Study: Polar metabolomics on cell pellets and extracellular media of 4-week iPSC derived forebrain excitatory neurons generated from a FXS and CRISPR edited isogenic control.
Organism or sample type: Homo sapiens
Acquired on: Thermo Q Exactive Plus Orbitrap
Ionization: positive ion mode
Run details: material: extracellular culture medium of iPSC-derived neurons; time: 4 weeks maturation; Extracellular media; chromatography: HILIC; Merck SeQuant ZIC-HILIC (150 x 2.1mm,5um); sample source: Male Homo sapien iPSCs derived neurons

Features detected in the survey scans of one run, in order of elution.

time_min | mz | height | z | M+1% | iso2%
0.10 | 147.113 | 4.8e5 | - | - | -
0.15 | 174.113 | 7.5e4 | - | - | -
0.15 | 225.124 | 3.1e4 | - | - | -
0.15 | 183.102 | 2.9e4 | - | - | -
0.15 | 186.185 | 2.7e4 | - | - | -
0.17 | 198.149 | 2.3e5 | - | - | -
0.17 | 158.118 | 2.2e5 | - | - | -
0.17 | 74.072 | 6.8e4 | - | - | -
0.17 | 162.066 | 3.5e4 | - | - | -
0.17 | 205.086 | 3.0e4 | - | - | -
0.17 | 210.149 | 2.8e4 | - | - | -
0.22 | 239.128 | 4.0e4 | - | - | -
0.22 | 129.055 | 3.7e4 | - | - | -
0.22 | 321.265 | 3.1e4 | - | - | -
0.22 | 161.092 | 3.0e4 | - | - | -
0.22 | 136.050 | 2.5e4 | - | - | -
0.24 | 153.114 | 3.0e4 | - | - | -
0.24 | 322.910 | 2.3e4 | - | - | -
0.27 | 848.769 | 3.2e4 | - | - | -
0.27 | 178.086 | 3.1e4 | - | - | -
0.27 | 117.147 | 2.9e4 | - | - | -
0.27 | 241.180 | 2.5e4 | - | - | -
0.29 | 76.040 | 3.2e4 | - | - | -
0.29 | 105.074 | 2.8e4 | - | - | -
0.29 | 179.118 | 2.8e4 | - | - | -
0.29 | 170.129 | 2.7e4 | - | - | -
0.29 | 310.201 | 2.5e4 | - | - | -
0.29 | 73.085 | 2.3e4 | - | - | -
0.29 | 194.093 | 2.3e4 | - | - | -
0.31 | 438.379 | 3.0e4 | - | - | -
0.34 | 246.149 | 3.6e4 | - | - | -
0.36 | 154.073 | 3.6e4 | - | - | -
0.36 | 146.060 | 3.3e4 | - | - | -
0.43 | 112.087 | 6.7e5 | - | - | -
0.43 | 130.154 | 9.4e4 | - | - | -
0.43 | 232.170 | 2.9e4 | - | - | -
0.43 | 83.050 | 2.6e4 | - | - | -
0.43 | 232.181 | 2.5e4 | - | - | -
0.46 | 122.072 | 7.6e5 | - | - | -
0.46 | 210.124 | 2.6e4 | - | - | -
0.48 | 100.113 | 7.8e5 | - | - | -
0.51 | 89.055 | 3.1e4 | - | - | -
0.51 | 173.165 | 2.7e4 | - | - | -
0.51 | 144.113 | 2.3e4 | - | - | -
0.53 | 130.164 | 7.7e4 | - | - | -
0.53 | 130.155 | 5.0e4 | - | - | -
0.53 | 214.180 | 1.9e4 | - | - | -
0.55 | 100.113 | 7.4e5 | - | - | -
0.55 | 90.092 | 4.8e5 | - | - | -
0.55 | 147.113 | 4.5e5 | - | - | -
0.58 | 190.098 | 2.4e4 | - | - | -
0.60 | 101.035 | 1.0e5 | - | - | -
0.63 | 225.196 | 3.8e4 | - | - | -
0.63 | 129.055 | 3.0e4 | - | - | -
0.65 | 211.108 | 3.3e4 | - | - | -
0.65 | 117.091 | 3.2e4 | - | - | -
0.65 | 214.099 | 2.9e4 | - | - | -
0.65 | 161.092 | 2.6e4 | - | - | -
0.65 | 252.025 | 2.6e4 | - | - | -
0.67 | 90.092 | 5.2e5 | - | - | -
0.67 | 87.100 | 4.0e4 | - | - | -
0.67 | 159.077 | 3.2e4 | - | - | -
0.67 | 71.069 | 3.1e4 | - | - | -
0.67 | 258.243 | 3.0e4 | - | - | -
0.67 | 75.064 | 2.7e4 | - | - | -
0.67 | 194.154 | 2.3e4 | - | - | -
0.70 | 133.063 | 4.4e4 | - | - | -
0.70 | 182.129 | 3.2e4 | - | - | -
0.70 | 230.139 | 3.0e4 | - | - | -
0.72 | 213.233 | 4.4e4 | - | - | -
0.72 | 207.018 | 3.1e4 | - | - | -
0.72 | 208.108 | 2.9e4 | - | - | -
0.72 | 125.038 | 2.8e4 | - | - | -
0.72 | 238.180 | 2.7e4 | - | - | -
0.75 | 164.082 | 1.2e5 | - | - | -
0.75 | 256.059 | 4.5e4 | - | - | -
0.75 | 142.159 | 3.6e4 | - | - | -
0.75 | 280.163 | 3.2e4 | - | - | -
0.77 | 96.056 | 1.1e5 | - | - | -
0.77 | 322.910 | 3.6e4 | - | - | -
0.77 | 83.025 | 3.6e4 | - | - | -
0.77 | 121.084 | 3.4e4 | - | - | -
0.77 | 138.086 | 3.3e4 | - | - | -
0.77 | 198.185 | 2.7e4 | - | - | -
0.77 | 135.055 | 2.5e4 | - | - | -
0.77 | 93.045 | 2.3e4 | - | - | -
0.79 | 178.098 | 8.6e4 | - | - | -
0.79 | 154.990 | 4.8e4 | - | - | -
0.79 | 192.113 | 2.7e4 | - | - | -
0.79 | 175.087 | 2.2e4 | - | - | -
0.82 | 156.991 | 6.0e4 | - | - | -
0.82 | 124.042 | 3.4e4 | - | - | -
0.82 | 200.165 | 2.7e4 | - | - | -
0.82 | 114.075 | 2.5e4 | - | - | -
0.87 | 121.076 | 9.0e4 | - | - | -
0.87 | 91.051 | 3.2e4 | - | - | -
0.89 | 140.082 | 7.2e5 | - | - | -
0.89 | 99.056 | 6.2e5 | 1 | 5 | -
0.89 | 125.082 | 5.9e5 | 1 | 6 | -
0.89 | 136.087 | 5.4e5 | - | - | -
